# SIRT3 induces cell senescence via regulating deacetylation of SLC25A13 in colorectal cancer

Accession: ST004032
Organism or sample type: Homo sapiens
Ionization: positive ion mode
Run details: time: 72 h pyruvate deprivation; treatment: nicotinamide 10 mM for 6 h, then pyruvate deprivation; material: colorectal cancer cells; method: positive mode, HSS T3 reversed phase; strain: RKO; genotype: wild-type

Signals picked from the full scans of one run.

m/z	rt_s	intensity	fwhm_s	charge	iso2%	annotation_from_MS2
254.8979	72	8.8e6	3	-	-
304.9992	72	5.7e6	3	-	-
164.9293	73	8.3e7	3	-	-
142.9475	73	4.9e7	3	-	-
80.9481	73	2.4e7	4	-	-
180.9031	73	1.2e7	3	-	-
290.8745	73	8.8e6	3	-	-
191.0757	73	7.4e6	8	1	-
358.8615	73	4.6e6	3	-	-
169.0939	73	4.5e6	9	-	-
222.8875	74	9.0e6	4	-	-
352.8956	74	6.3e6	4	-	-
280.8457	74	5.8e6	4	-	-
284.9086	74	5.1e6	3	-	-
216.9217	75	4.7e7	4	-	-
219.0818	75	2.9e7	3	-	-
82.9452	75	2.3e7	4	-	-
206.8929	75	1.8e7	3	-	-
218.9187	75	1.6e7	4	-	-
96.9218	75	1.5e7	4	-	-
264.8511	75	1.3e7	3	-	-
266.8481	75	1.2e7	3	-	-
208.8899	75	1.1e7	3	-	-
232.8955	75	9.4e6	4	-	-
138.9058	75	9.2e6	4	-	-
148.9346	75	9.0e6	3	-	-
219.0255	75	7.2e6	4	-	-
140.9028	75	7.0e6	4	-	-
332.8381	75	6.7e6	3	-	-
334.8351	75	6.5e6	3	-	-
324.8064	75	6.3e6	3	-	-
222.8667	75	5.6e6	3	-	-
120.0029	75	5.2e6	3	-	-
322.8094	75	4.6e6	3	-	-
98.9188	75	4.5e6	4	-	-
197.1000	76	5.2e7	3	-	-	Arginine, C6H14N4O2 [M+Na]+
206.0543	76	3.2e7	3	1	2
213.0738	76	1.0e7	3	-	-
254.8223	76	8.4e6	4	-	-
150.0131	76	7.4e6	4	-	-
178.0579	76	6.1e6	3	-	-
228.0360	76	5.6e6	3	-	-
258.8164	76	5.3e6	3	-	-
175.1181	77	1.5e8	3	1	-
184.0725	77	6.6e7	3	-	-	Phosphocholine, C5H15NO4P [M]+
156.0761	77	2.9e7	3	-	-	C6H9N3O2 [M+H]+
188.1748	77	1.9e7	3	1	-	N1-Acetylspermidine, C9H21N3O [M+H]+
256.8193	77	1.1e7	4	-	-
155.0420	77	1.1e7	3	-	-
106.0498	77	9.8e6	3	-	-
143.9874	77	7.0e6	4	-	-
133.0602	77	6.9e6	3	-	-
134.0183	77	6.4e6	3	-	-
76.0397	77	6.4e6	3	-	-
110.0711	77	6.3e6	3	-	-
156.0260	77	6.3e6	4	-	-
112.0367	77	6.2e6	3	-	-
238.0438	77	6.2e6	4	-	-
122.0808	77	5.5e6	3	-	-
178.0078	77	5.2e6	4	-	-
128.0314	77	5.2e6	3	-	-
164.0075	77	4.9e6	8	-	-
177.0238	77	4.9e6	4	-	-
169.9850	77	4.9e6	4	-	-
248.9976	77	4.8e6	3	-	-
314.7776	77	4.7e6	3	-	-
185.9894	77	4.5e6	6	-	-
147.0757	77	1.6e8	4	-	-	C5H10N2O3 [M+H]+
169.0576	77	7.7e7	3	1	-	C5H10N2O3 [M+Na]+
84.0446	77	4.5e7	3	1	-
191.0393	77	3.4e7	3	1	-
105.1103	77	2.7e7	3	1	-
164.0286	77	2.7e7	4	-	-
185.0314	77	1.8e7	4	-	-
134.0442	77	8.7e6	3	-	-
151.0471	77	6.9e6	3	-	-
120.0652	78	9.7e7	4	1	-	C4H10NO3+
142.0469	78	2.5e7	3	1	-
148.0597	79	4.0e8	4	1	1	glutamic acid, C5H9NO4 [M+H]+
258.1088	79	2.1e8	3	1	1	C8H21NO6P+
130.0494	79	1.2e8	6	1	1
98.9842	79	1.2e8	3	-	-
170.0416	79	1.1e8	4	1	1
192.0234	79	5.1e7	4	1	-
280.0905	79	3.5e7	4	1	-	C8H20NO6P [M+Na]+
102.0549	79	2.4e7	5	1	-
361.0574	79	9.2e6	3	-	-
296.0644	79	8.7e6	3	-	-	C8H20NO6P [M+K]+
186.0154	79	8.0e6	4	-	-
152.0311	79	7.4e6	5	-	-
214.0051	79	7.4e6	5	-	-
333.9632	79	7.2e6	4	-	-
339.0756	79	6.2e6	3	-	-
145.0488	79	5.5e6	4	-	-	C6H9O4+
383.0392	79	5.4e6	3	-	-
207.9973	79	4.7e6	4	-	-
203.0516	80	2.8e7	9	1	-
311.9814	80	1.5e7	4	1	-
289.9996	80	1.4e7	4	1	-
175.0568	80	7.9e6	4	-	-
